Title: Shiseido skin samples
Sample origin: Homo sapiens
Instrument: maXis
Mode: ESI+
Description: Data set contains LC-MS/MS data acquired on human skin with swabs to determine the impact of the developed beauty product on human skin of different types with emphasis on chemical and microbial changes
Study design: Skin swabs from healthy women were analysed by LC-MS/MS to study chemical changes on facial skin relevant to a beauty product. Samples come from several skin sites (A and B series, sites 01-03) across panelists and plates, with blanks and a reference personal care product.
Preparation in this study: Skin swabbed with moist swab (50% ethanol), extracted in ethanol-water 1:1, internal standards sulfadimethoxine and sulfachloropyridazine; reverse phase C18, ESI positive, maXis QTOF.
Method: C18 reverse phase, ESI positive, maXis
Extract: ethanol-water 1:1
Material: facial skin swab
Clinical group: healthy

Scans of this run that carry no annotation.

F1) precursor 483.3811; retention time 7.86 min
vs above 70% of base peak at m/z 483.3780.
s 30-70% at m/z 481.3589.
w below 10% at m/z 95.0816 / 226.9006 / 276.1940 / 295.0398 / 301.3714 / 391.1752 / 396.7953 / 481.5401.

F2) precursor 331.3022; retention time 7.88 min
vs above 70% of base peak at m/z 331.3018.
m 10-30% at m/z 99.0651 / 147.0804 / 153.0947 / 165.9377 / 311.3008 / 313.2937 / 314.2978 / 314.8128 / 329.1987.

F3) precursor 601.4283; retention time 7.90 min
vs above 70% of base peak at m/z 601.4276.
s 30-70% at m/z 481.3800.
w below 10% at m/z 87.0420 / 173.0152 / 311.2979 / 327.1798 / 343.1739 / 431.8178 / 482.4013 / 514.3121.

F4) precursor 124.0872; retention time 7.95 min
vs above 70% of base peak at m/z 124.0862.
m 10-30% at m/z 123.0920.
w below 10% at m/z 124.1411 / 124.1843.

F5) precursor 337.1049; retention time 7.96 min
vs above 70% of base peak at m/z 337.1056.
w below 10% at m/z 196.1687 / 241.2312 / 250.2754 / 256.1263 / 294.8661 / 300.8721 / 319.2975.

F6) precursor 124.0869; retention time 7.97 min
vs above 70% of base peak at m/z 124.0881.
m 10-30% at m/z 107.0575.

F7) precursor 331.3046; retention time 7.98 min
vs above 70% of base peak at m/z 331.3032.
m 10-30% at m/z 97.0432 / 109.0999 / 149.0607 / 158.9655 / 207.0631 / 254.8322 / 257.1907 / 305.1087 / 311.8823.

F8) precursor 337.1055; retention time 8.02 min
vs above 70% of base peak at m/z 138.1329 / 198.8640 / 277.2116 / 335.1874 / 335.2170.
s 30-70% at m/z 115.0736 / 248.8804 / 300.8793 / 319.0539.
m 10-30% at m/z 203.1755.

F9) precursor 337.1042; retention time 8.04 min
vs above 70% of base peak at m/z 337.1046.
w below 10% at m/z 337.1945 / 337.2262.

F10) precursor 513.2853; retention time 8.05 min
vs above 70% of base peak at m/z 513.2831.
m 10-30% at m/z 338.8647 / 393.3411.
w below 10% at m/z 109.0953 / 146.1046 / 415.2790 / 434.3423 / 449.3252 / 476.7999 / 511.4001.

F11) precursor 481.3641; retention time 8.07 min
vs above 70% of base peak at m/z 481.3621.
m 10-30% at m/z 184.8814 / 195.1016 / 241.2883 / 337.2553 / 360.0225 / 405.1827 / 430.2848 / 461.3171 / 479.3493.

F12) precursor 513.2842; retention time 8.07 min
vs above 70% of base peak at m/z 513.2827.
s 30-70% at m/z 393.3343 / 511.3973.
m 10-30% at m/z 160.9477.
w below 10% at m/z 119.0867 / 142.9334 / 339.0641 / 426.7683 / 448.8459 / 451.4920.

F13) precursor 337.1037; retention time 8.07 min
vs above 70% of base peak at m/z 337.1070.
m 10-30% at m/z 335.2587.
w below 10% at m/z 83.0200 / 184.8684 / 196.8660 / 269.2455 / 276.8810 / 300.8433 / 313.8859 / 335.2198.

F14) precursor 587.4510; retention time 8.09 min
vs above 70% of base peak at m/z 587.4498.
w below 10% at m/z 81.0320 / 95.0518 / 206.1607 / 337.2228 / 353.3118 / 487.2687 / 522.2850 / 583.0035 / 585.1918.

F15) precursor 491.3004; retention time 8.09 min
vs above 70% of base peak at m/z 411.3438.
m 10-30% at m/z 225.1109 / 353.3029 / 373.8543 / 412.3372.
w below 10% at m/z 178.1127 / 415.3407 / 444.8707 / 488.2960 / 491.2994.

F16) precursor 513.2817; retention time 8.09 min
vs above 70% of base peak at m/z 513.2845.
m 10-30% at m/z 123.0414 / 294.8354 / 393.3277 / 474.8523 / 511.3849.
w below 10% at m/z 193.1533 / 199.1313 / 336.2876 / 475.3217.

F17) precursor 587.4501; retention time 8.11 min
vs above 70% of base peak at m/z 587.4484.
w below 10% at m/z 107.1145 / 115.9598 / 496.8332 / 507.4391 / 522.7783 / 556.6694 / 568.4771 / 584.2515 / 585.4419.

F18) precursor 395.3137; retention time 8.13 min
vs above 70% of base peak at m/z 395.3106.
m 10-30% at m/z 120.9903.
w below 10% at m/z 81.0678 / 233.0103 / 318.7873 / 335.9137 / 373.2063 / 378.3317 / 393.3051.

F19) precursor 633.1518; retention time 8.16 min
vs above 70% of base peak at m/z 631.4769 / 633.1491.
m 10-30% at m/z 631.3527.
w below 10% at m/z 357.0616 / 372.1109 / 373.1058 / 374.1018 / 447.1208 / 498.5967 / 546.6688.

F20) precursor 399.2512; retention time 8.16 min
vs above 70% of base peak at m/z 399.2472.
m 10-30% at m/z 171.0039 / 189.0188 / 210.9684 / 301.1428 / 353.8407 / 360.2127 / 382.9616 / 383.3280 / 397.3339.

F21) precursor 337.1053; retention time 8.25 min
vs above 70% of base peak at m/z 337.1018.
m 10-30% at m/z 277.8519 / 329.8819.
w below 10% at m/z 80.9460 / 228.0306 / 295.8599.

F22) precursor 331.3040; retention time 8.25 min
vs above 70% of base peak at m/z 331.3077.
m 10-30% at m/z 162.9011 / 180.9171 / 284.8161 / 289.8621 / 313.2796 / 315.2973.
w below 10% at m/z 231.2212.

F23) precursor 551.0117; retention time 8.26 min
vs above 70% of base peak at m/z 146.0916 / 538.9991.
s 30-70% at m/z 188.0985 / 248.9345 / 368.2908 / 437.0942 / 516.7644 / 537.9756 / 543.3659 / 545.9095.

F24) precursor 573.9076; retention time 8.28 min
vs above 70% of base peak at m/z 571.4103.
s 30-70% at m/z 134.0896 / 253.2904 / 263.1512 / 298.1732 / 301.0944 / 427.3044 / 471.3261 / 472.3322 / 489.1211.

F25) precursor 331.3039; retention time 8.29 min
vs above 70% of base peak at m/z 331.3046.
m 10-30% at m/z 107.0751 / 149.0656 / 162.9046 / 284.8109 / 314.2943.
w below 10% at m/z 251.1082 / 301.1624.

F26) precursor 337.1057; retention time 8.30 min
vs above 70% of base peak at m/z 337.1042.
m 10-30% at m/z 82.9416 / 152.1020 / 258.8614 / 291.8580 / 335.1128.
w below 10% at m/z 296.9102.

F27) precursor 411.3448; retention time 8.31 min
vs above 70% of base peak at m/z 411.3432.
w below 10% at m/z 80.9486 / 102.0674 / 107.0838 / 154.0988 / 269.1165 / 301.1443 / 397.2898 / 409.3211 / 409.7755.

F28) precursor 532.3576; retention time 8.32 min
vs above 70% of base peak at m/z 532.3578.
m 10-30% at m/z 395.2275 / 455.3751 / 521.3702.
w below 10% at m/z 133.0869 / 175.1552 / 265.1602 / 305.1634 / 433.3881 / 530.3898.

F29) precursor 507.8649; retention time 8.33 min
vs above 70% of base peak at m/z 499.3510.
s 30-70% at m/z 97.1065 / 133.0820 / 133.1020 / 141.1608 / 149.0891 / 177.1113 / 254.3060 / 465.2426 / 499.8638.

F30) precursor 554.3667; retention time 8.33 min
vs above 70% of base peak at m/z 384.7473 / 537.4905.
s 30-70% at m/z 103.0797 / 135.9708 / 263.1568 / 283.1775 / 413.2668 / 511.9486 / 529.1735 / 538.4870.

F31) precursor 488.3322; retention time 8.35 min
vs above 70% of base peak at m/z 488.3350.
m 10-30% at m/z 101.0720 / 234.1146 / 247.2051 / 478.3428 / 481.2642.
w below 10% at m/z 369.2359 / 371.8414 / 468.3760 / 485.3480.

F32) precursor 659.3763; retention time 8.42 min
vs above 70% of base peak at m/z 659.3779.
s 30-70% at m/z 539.4277.
w below 10% at m/z 189.1121 / 207.1628 / 215.1518 / 251.1259 / 481.3912 / 540.4279 / 577.8644 / 657.4650.

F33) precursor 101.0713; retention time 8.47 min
vs above 70% of base peak at m/z 101.0713.
m 10-30% at m/z 88.0244.

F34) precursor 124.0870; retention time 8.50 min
vs above 70% of base peak at m/z 124.0870.
m 10-30% at m/z 123.0916.
w below 10% at m/z 122.9611 / 124.1137.

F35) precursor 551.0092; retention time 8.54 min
vs above 70% of base peak at m/z 469.3874 / 535.4558.
s 30-70% at m/z 470.3910.
m 10-30% at m/z 123.0449 / 184.8856 / 190.9010 / 269.2601 / 517.8503 / 529.9834 / 549.4090.

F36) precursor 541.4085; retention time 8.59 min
vs above 70% of base peak at m/z 541.4034.
s 30-70% at m/z 441.3188.
m 10-30% at m/z 135.0020 / 241.1061 / 299.2984 / 339.2890 / 399.3108 / 400.3109 / 423.1865 / 464.4202.

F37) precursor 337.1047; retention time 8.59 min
vs above 70% of base peak at m/z 337.1020.
w below 10% at m/z 135.1276 / 259.0740 / 267.1561 / 274.9673.

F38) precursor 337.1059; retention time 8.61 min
vs above 70% of base peak at m/z 337.1093.
m 10-30% at m/z 123.1159 / 184.1683 / 321.3095 / 335.2188.
w below 10% at m/z 291.1882 / 299.0480 / 303.2973 / 331.8848 / 335.2518.

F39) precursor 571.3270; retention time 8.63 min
vs above 70% of base peak at m/z 571.3237.
s 30-70% at m/z 451.3723.
w below 10% at m/z 112.1179 / 237.1374 / 263.2408 / 311.3155 / 384.8655 / 393.3303 / 451.4167 / 569.5991.

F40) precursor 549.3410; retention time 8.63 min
vs above 70% of base peak at m/z 469.3857.
m 10-30% at m/z 470.3872 / 536.9883.
w below 10% at m/z 235.2065 / 278.8400 / 451.3772 / 471.3971 / 527.9937 / 539.5002 / 539.9860.

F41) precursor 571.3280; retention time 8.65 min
vs above 70% of base peak at m/z 571.3269.
m 10-30% at m/z 451.3734.
w below 10% at m/z 153.0663 / 222.1726 / 280.2666 / 303.9504 / 313.3152 / 453.3933 / 553.5004 / 557.0228.

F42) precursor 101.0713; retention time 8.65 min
vs above 70% of base peak at m/z 101.0703.
m 10-30% at m/z 100.1145.
w below 10% at m/z 100.6124.

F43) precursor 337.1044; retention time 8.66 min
vs above 70% of base peak at m/z 337.1043.
s 30-70% at m/z 258.8727.
m 10-30% at m/z 291.1963 / 300.8074 / 303.3481 / 318.1600 / 333.8893 / 335.2407.

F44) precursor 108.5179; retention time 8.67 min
vs above 70% of base peak at m/z 99.5117 / 100.0100 / 108.5174.

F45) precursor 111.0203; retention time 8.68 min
vs above 70% of base peak at m/z 111.0950.
m 10-30% at m/z 110.0626 / 110.0768 / 111.0537.

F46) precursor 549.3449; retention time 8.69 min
vs above 70% of base peak at m/z 469.3828.
m 10-30% at m/z 282.2784 / 470.3944 / 528.9885 / 537.0036.
w below 10% at m/z 99.0819 / 231.1516 / 278.2437 / 309.3047 / 539.5093.

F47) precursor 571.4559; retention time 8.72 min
vs above 70% of base peak at m/z 571.4542.
w below 10% at m/z 233.1792 / 242.1002 / 299.0616 / 317.1682 / 401.0971 / 432.9656 / 504.3155 / 505.7107 / 569.4548.

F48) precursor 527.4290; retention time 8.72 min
vs above 70% of base peak at m/z 527.4274.
w below 10% at m/z 85.1019 / 157.0285 / 190.9031 / 191.9098 / 193.1483 / 208.9194 / 321.2462 / 346.3340 / 393.2049.

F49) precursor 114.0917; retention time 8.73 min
vs above 70% of base peak at m/z 114.0921.
w below 10% at m/z 112.0665.

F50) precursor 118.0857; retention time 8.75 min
vs above 70% of base peak at m/z 118.0847.
m 10-30% at m/z 117.0648 / 118.0661.

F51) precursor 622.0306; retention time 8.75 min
vs above 70% of base peak at m/z 622.0352.
s 30-70% at m/z 619.4482.
m 10-30% at m/z 90.0577 / 177.1140 / 203.0954 / 229.0046 / 324.3375 / 351.9669 / 392.7542 / 498.9834.

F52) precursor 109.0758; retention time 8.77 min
vs above 70% of base peak at m/z 109.0767.

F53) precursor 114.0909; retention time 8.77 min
vs above 70% of base peak at m/z 114.0922.
m 10-30% at m/z 96.0779.

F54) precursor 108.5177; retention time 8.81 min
vs above 70% of base peak at m/z 74.9356 / 98.0130.

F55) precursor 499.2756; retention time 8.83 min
vs above 70% of base peak at m/z 499.2725.
w below 10% at m/z 163.9113 / 165.1089 / 213.1445 / 263.0816 / 330.0529 / 452.0705 / 478.3087 / 496.3510 / 497.3784.

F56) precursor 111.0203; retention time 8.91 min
vs above 70% of base peak at m/z 86.9437.

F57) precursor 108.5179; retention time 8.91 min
vs above 70% of base peak at m/z 108.0782.

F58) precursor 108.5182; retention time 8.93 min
vs above 70% of base peak at m/z 108.0554.

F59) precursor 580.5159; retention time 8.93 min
vs above 70% of base peak at m/z 313.3135 / 563.4788 / 580.5133.
s 30-70% at m/z 233.1741 / 279.2827 / 283.2510 / 299.3092 / 372.3588 / 383.1404 / 564.4940.

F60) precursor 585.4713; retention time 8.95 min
vs above 70% of base peak at m/z 585.4695.
w below 10% at m/z 119.0845 / 320.1980 / 326.2122 / 387.2289 / 482.3158 / 508.4667 / 547.0099 / 582.9509 / 583.3527.

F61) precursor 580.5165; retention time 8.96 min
vs above 70% of base peak at m/z 563.4872.
s 30-70% at m/z 119.9570 / 141.1612 / 352.7893 / 564.4960 / 580.5189.
m 10-30% at m/z 245.0425 / 255.2564 / 313.3071 / 327.1723.

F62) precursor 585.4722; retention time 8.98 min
vs above 70% of base peak at m/z 585.4659.
w below 10% at m/z 80.9617 / 149.0810 / 205.1544 / 250.8595 / 258.8809 / 284.8148 / 505.4579 / 507.4567 / 583.4879.

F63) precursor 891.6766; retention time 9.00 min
vs above 70% of base peak at m/z 891.6713.
w below 10% at m/z 117.0884 / 157.1198 / 184.8870 / 410.8110 / 572.3737 / 644.4556 / 848.1108 / 887.7225 / 889.6109.

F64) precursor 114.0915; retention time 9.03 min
vs above 70% of base peak at m/z 114.0908.
m 10-30% at m/z 113.0713 / 114.0660.
w below 10% at m/z 114.5123.

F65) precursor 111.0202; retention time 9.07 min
vs above 70% of base peak at m/z 91.0074.

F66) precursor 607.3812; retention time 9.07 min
vs above 70% of base peak at m/z 527.4273.
s 30-70% at m/z 528.4327.
m 10-30% at m/z 529.4398.
w below 10% at m/z 239.1028 / 271.1126 / 383.3316 / 528.5262 / 592.4773 / 594.9008 / 605.5499.

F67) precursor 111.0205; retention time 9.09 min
vs above 70% of base peak at m/z 109.0184.
m 10-30% at m/z 108.9710.

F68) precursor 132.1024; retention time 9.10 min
vs above 70% of base peak at m/z 132.1042.
s 30-70% at m/z 116.9753.
m 10-30% at m/z 86.1011 / 111.0224.
w below 10% at m/z 111.1045.

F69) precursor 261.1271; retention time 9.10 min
vs above 70% of base peak at m/z 261.1311.
m 10-30% at m/z 117.9567.
w below 10% at m/z 242.1025.

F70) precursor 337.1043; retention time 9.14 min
vs above 70% of base peak at m/z 337.1016.
m 10-30% at m/z 195.1217 / 249.1473.
w below 10% at m/z 181.1198 / 228.8755.

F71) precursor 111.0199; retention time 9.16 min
vs above 70% of base peak at m/z 79.0022.

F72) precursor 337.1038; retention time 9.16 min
vs above 70% of base peak at m/z 337.1058.
m 10-30% at m/z 251.1899 / 330.8907.
w below 10% at m/z 190.8958 / 205.1244 / 276.8747 / 319.1877 / 319.2805 / 335.2034 / 335.2924.

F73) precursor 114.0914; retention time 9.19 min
vs above 70% of base peak at m/z 114.0923.
m 10-30% at m/z 96.0782.

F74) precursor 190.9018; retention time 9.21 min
vs above 70% of base peak at m/z 190.8981.
s 30-70% at m/z 164.0806.
m 10-30% at m/z 95.0627 / 123.0876.

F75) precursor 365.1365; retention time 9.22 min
vs above 70% of base peak at m/z 185.0306 / 346.8318 / 347.3236 / 363.0865 / 363.2072 / 363.2600.
s 30-70% at m/z 99.0795.

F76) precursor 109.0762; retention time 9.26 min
vs above 70% of base peak at m/z 109.0741.
m 10-30% at m/z 99.5111.

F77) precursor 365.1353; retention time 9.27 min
vs above 70% of base peak at m/z 365.1379.
m 10-30% at m/z 210.9648 / 251.0969.
w below 10% at m/z 180.8856 / 226.9418 / 285.8066 / 303.0914 / 363.2931.

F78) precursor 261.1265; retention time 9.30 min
vs above 70% of base peak at m/z 261.1293.
m 10-30% at m/z 111.0421 / 124.0866 / 172.0874 / 233.8448 / 233.9027 / 244.9260 / 245.1890 / 256.8871 / 259.2162.

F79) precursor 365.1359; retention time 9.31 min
vs above 70% of base peak at m/z 365.1358.
m 10-30% at m/z 162.0166 / 296.2614.
w below 10% at m/z 151.0894 / 251.2372 / 334.1743 / 336.2814 / 337.0808 / 339.0511 / 344.1689.

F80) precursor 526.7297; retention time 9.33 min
vs above 70% of base peak at m/z 190.9031.
s 30-70% at m/z 190.9454.
m 10-30% at m/z 117.0909 / 226.9525 / 282.2820 / 310.8357 / 486.9803 / 505.7240 / 524.5248 / 525.0631.

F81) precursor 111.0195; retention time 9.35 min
vs above 70% of base peak at m/z 101.0108.

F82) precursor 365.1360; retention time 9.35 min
vs above 70% of base peak at m/z 365.1396.
s 30-70% at m/z 177.1065.
m 10-30% at m/z 127.0756 / 243.0930 / 291.1512 / 298.9181 / 318.0346 / 321.1602 / 363.2385 / 363.2595.

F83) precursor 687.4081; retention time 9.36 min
vs above 70% of base peak at m/z 687.4052.
s 30-70% at m/z 567.4603.
m 10-30% at m/z 109.1042 / 117.0946 / 144.0758 / 156.1925 / 185.0287 / 190.9031 / 233.1773 / 685.4420.

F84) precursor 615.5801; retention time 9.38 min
vs above 70% of base peak at m/z 615.5890.
m 10-30% at m/z 155.1809 / 179.1088 / 367.8761 / 613.4372.
w below 10% at m/z 215.1582 / 243.9424 / 337.3779 / 374.0967 / 559.5323.

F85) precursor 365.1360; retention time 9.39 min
vs above 70% of base peak at m/z 365.1336.
m 10-30% at m/z 82.9446 / 107.0714 / 107.9671 / 109.9302 / 228.8244 / 258.8876 / 344.1682 / 363.1448.

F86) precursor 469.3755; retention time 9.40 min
vs above 70% of base peak at m/z 402.7990 / 448.9713.
s 30-70% at m/z 218.7799 / 354.8412 / 358.8203.
m 10-30% at m/z 290.6843.

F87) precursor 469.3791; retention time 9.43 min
vs above 70% of base peak at m/z 469.3785.
m 10-30% at m/z 240.9565 / 467.2314.
w below 10% at m/z 298.9327 / 299.1656 / 300.9344 / 322.0787 / 332.7679 / 414.4088 / 453.2995.

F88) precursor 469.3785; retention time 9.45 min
vs above 70% of base peak at m/z 469.3784.
m 10-30% at m/z 104.9695.
w below 10% at m/z 156.9942 / 164.0834 / 219.0719 / 234.0850 / 235.0596 / 288.1852 / 300.1913 / 340.9847.

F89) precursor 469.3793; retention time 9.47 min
vs above 70% of base peak at m/z 469.3798.
m 10-30% at m/z 158.9623 / 210.1111 / 230.1635 / 241.1013 / 304.8358 / 327.9149 / 351.2505 / 467.2209 / 467.3648.

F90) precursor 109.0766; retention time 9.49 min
vs above 70% of base peak at m/z 109.0769.
w below 10% at m/z 108.9312 / 109.3017.

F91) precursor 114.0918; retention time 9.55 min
vs above 70% of base peak at m/z 114.0898.
m 10-30% at m/z 114.1249.
w below 10% at m/z 114.1611.

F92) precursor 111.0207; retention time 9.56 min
vs above 70% of base peak at m/z 97.0075.

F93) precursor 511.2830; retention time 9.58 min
vs above 70% of base peak at m/z 142.9381.
s 30-70% at m/z 160.9496.
m 10-30% at m/z 340.7700 / 469.3776 / 511.2850.
w below 10% at m/z 80.9481 / 107.9674 / 193.1055 / 233.0701 / 341.9775.

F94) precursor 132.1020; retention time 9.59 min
vs above 70% of base peak at m/z 132.1003.
s 30-70% at m/z 86.0989.
m 10-30% at m/z 115.9637 / 116.9515 / 118.9679 / 120.0263.

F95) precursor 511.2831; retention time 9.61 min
vs above 70% of base peak at m/z 142.9400.
m 10-30% at m/z 160.9506 / 511.2841.
w below 10% at m/z 143.9379 / 175.0295 / 185.9485 / 330.8489 / 342.3064 / 469.3709 / 489.7042.

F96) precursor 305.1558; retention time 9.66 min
vs above 70% of base peak at m/z 305.1603.
m 10-30% at m/z 80.9487 / 138.9020 / 148.9845 / 191.0292 / 222.8682 / 275.1338 / 303.1586.
w below 10% at m/z 280.9023.

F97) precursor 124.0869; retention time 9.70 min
vs above 70% of base peak at m/z 124.0870.
w below 10% at m/z 83.0597.

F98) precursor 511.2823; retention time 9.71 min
vs above 70% of base peak at m/z 142.9401.
s 30-70% at m/z 160.9468 / 254.2449 / 310.3080 / 509.4957 / 511.2806.
m 10-30% at m/z 175.9525 / 226.2286 / 255.2578 / 385.9970.

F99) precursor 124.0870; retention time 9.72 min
vs above 70% of base peak at m/z 124.0868.
w below 10% at m/z 107.0606.

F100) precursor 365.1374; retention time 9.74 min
vs above 70% of base peak at m/z 365.1343.
m 10-30% at m/z 135.0006 / 191.1877 / 205.1137 / 231.0651 / 283.9770 / 305.2134.

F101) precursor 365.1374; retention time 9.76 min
vs above 70% of base peak at m/z 365.1378.
m 10-30% at m/z 109.0750 / 137.0706 / 158.9652 / 240.0888 / 242.8438 / 319.2243.
w below 10% at m/z 311.0416 / 363.2052.

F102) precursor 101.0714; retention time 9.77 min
vs above 70% of base peak at m/z 101.0725.
w below 10% at m/z 82.9362.

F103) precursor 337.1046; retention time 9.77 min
vs above 70% of base peak at m/z 337.1050.
w below 10% at m/z 173.1357 / 190.9048 / 199.0164 / 277.9188 / 335.2131.

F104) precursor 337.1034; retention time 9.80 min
vs above 70% of base peak at m/z 337.1039.
m 10-30% at m/z 120.0554.
w below 10% at m/z 142.9367 / 249.1163 / 253.0581 / 282.1934 / 303.1740.

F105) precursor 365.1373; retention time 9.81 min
vs above 70% of base peak at m/z 365.1393.
m 10-30% at m/z 101.0676 / 150.0714 / 158.9716 / 165.1235 / 298.1855 / 326.9069 / 347.0317 / 363.2999.
w below 10% at m/z 322.2923.

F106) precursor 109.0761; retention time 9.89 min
vs above 70% of base peak at m/z 109.0763.
m 10-30% at m/z 108.0820 / 108.5185.

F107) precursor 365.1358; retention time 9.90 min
vs above 70% of base peak at m/z 365.1343.
m 10-30% at m/z 158.9660 / 198.8594 / 301.9416.
w below 10% at m/z 198.0113 / 243.0908 / 363.2163.

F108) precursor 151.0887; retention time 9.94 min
vs above 70% of base peak at m/z 109.0708 / 110.0837.
s 30-70% at m/z 134.0803.
m 10-30% at m/z 111.0912.

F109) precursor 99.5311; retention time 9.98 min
vs above 70% of base peak at m/z 88.0227.
s 30-70% at m/z 97.0290.
m 10-30% at m/z 79.0178 / 97.0103.
w below 10% at m/z 82.0241 / 87.0030 / 89.0211 / 91.0287 / 98.0074.

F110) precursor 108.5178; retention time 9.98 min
vs above 70% of base peak at m/z 87.0046 / 96.0088 / 98.0120.
s 30-70% at m/z 86.0084 / 87.9989 / 89.0024 / 89.9634 / 97.0090 / 101.0158 / 106.0135.

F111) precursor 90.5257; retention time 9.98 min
vs above 70% of base peak at m/z 88.0222.
m 10-30% at m/z 74.9758 / 78.8736 / 79.0191.

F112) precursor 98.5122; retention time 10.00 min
vs above 70% of base peak at m/z 87.0037.
s 30-70% at m/z 88.0226 / 96.0089.
m 10-30% at m/z 79.0194.
w below 10% at m/z 77.9977 / 84.9883 / 87.9384 / 88.9525 / 90.9465.

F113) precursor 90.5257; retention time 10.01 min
vs above 70% of base peak at m/z 88.0239.
s 30-70% at m/z 79.0188.
m 10-30% at m/z 81.0002 / 88.0035.
w below 10% at m/z 88.9314.

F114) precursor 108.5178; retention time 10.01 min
vs above 70% of base peak at m/z 87.0033.
s 30-70% at m/z 90.9475 / 98.0135 / 99.0147.
m 10-30% at m/z 78.0179 / 82.0223 / 88.9443 / 91.0237 / 96.0116 / 97.9952.
